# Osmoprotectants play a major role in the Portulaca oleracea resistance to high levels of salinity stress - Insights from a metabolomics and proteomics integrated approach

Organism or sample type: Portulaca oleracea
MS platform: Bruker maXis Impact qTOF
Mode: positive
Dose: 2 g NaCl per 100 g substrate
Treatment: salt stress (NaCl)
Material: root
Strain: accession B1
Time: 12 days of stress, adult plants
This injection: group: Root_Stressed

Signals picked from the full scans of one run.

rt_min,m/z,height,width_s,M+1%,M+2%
8.98,225.1,1.5e3,10,-,-
9.01,142.0,1.5e3,2,-,-
9.01,245.1,1.9e3,4,-,-
9.04,508.2,2.0e3,6,-,-
9.05,432.2,1.3e3,2,-,-
9.06,352.1,1.8e3,2,-,-
9.07,330.1,1.3e3,2,-,-
9.08,177.1,2.4e3,4,-,-
9.10,119.1,1.5e3,5,-,-
9.11,97.0,1.7e3,3,-,-
9.13,142.0,1.3e3,5,-,-
9.14,186.0,1.3e3,2,-,-
9.19,225.1,1.6e3,17,-,-
9.21,119.1,1.3e3,3,-,-
9.23,163.1,2.3e3,6,-,-
9.24,325.1,2.4e3,4,-,-
9.25,149.0,2.1e3,8,-,-
9.25,146.1,1.6e3,2,-,-
9.26,258.0,2.2e3,6,-,-
9.27,388.2,1.5e3,3,-,-
9.27,179.1,1.5e3,4,-,-
9.28,209.2,1.6e3,4,-,-
9.28,96.0,2.0e3,6,-,-
9.29,212.1,1.7e3,7,-,-
9.34,119.1,2.0e3,12,-,-
9.35,219.1,1.8e3,4,-,-
9.39,225.1,1.8e3,14,-,-
9.40,96.5,1.4e3,2,-,-
9.41,203.0,1.2e3,4,-,-
9.43,502.2,1.3e3,3,-,-
9.44,501.2,2.1e3,4,-,-
9.44,518.2,1.4e3,2,-,-
9.45,534.2,1.6e3,2,-,-
9.45,149.0,2.3e3,9,-,-
9.46,96.0,2.0e3,13,-,-
9.48,119.1,1.3e3,3,-,-
9.48,98.5,1.2e3,4,-,-
9.53,97.0,1.3e3,10,-,-
9.54,163.0,1.6e3,3,-,-
9.61,119.1,1.9e3,9,-,-
